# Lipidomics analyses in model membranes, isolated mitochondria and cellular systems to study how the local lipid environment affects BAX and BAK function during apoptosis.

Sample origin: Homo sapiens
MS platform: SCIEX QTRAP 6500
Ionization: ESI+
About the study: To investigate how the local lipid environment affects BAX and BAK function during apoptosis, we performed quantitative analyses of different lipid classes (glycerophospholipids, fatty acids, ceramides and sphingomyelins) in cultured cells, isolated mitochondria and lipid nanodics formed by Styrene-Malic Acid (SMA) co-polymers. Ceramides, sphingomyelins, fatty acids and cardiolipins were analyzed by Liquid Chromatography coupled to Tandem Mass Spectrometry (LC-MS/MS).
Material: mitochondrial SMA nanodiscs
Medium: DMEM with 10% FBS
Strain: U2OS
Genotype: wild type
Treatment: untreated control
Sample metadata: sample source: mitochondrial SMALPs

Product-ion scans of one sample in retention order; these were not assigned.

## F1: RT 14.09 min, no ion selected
m/z	intensidade %
732.37	55.5
732.69	49.4
733.41	20.7
733.74	14.6
758.02	18.2
758.52	41.1
759.63	21.7
760.36	100.0
760.67	94.2
761.38	32.6
761.79	28.3
786.45	18.9
786.79	19.6
796.66	15.1

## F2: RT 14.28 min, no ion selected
m/z	intensidade %
732.11	61.3
732.35	70.0
732.64	65.0
733.38	32.2
758.27	45.0
758.62	49.6
760.20	83.0
760.41	80.5
760.58	100.0
761.16	28.0
761.47	40.6
761.73	43.1
786.44	34.9
786.70	45.2

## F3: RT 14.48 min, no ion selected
m/z	intensidade %
732.02	26.3
732.21	49.0
732.57	73.3
733.15	20.7
758.09	23.5
758.42	48.2
758.72	35.9
759.52	23.9
760.43	100.0
761.53	54.2
786.06	36.9
786.42	48.0
786.70	47.6
796.50	23.3

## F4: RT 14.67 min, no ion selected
m/z	intensidade %
732.16	43.8
732.57	60.0
733.33	23.8
746.37	24.3
758.22	30.4
758.50	33.1
758.73	38.1
760.11	69.0
760.30	77.5
760.65	100.0
761.21	28.2
761.47	33.1
761.73	34.1
786.47	29.2

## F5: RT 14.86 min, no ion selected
m/z	intensidade %
732.15	45.5
732.47	54.6
732.70	59.0
733.26	25.2
758.29	35.9
758.65	42.3
760.33	93.8
760.69	100.0
761.39	44.8
761.79	35.9
786.27	26.5
786.63	36.0
796.36	21.4
796.73	23.9
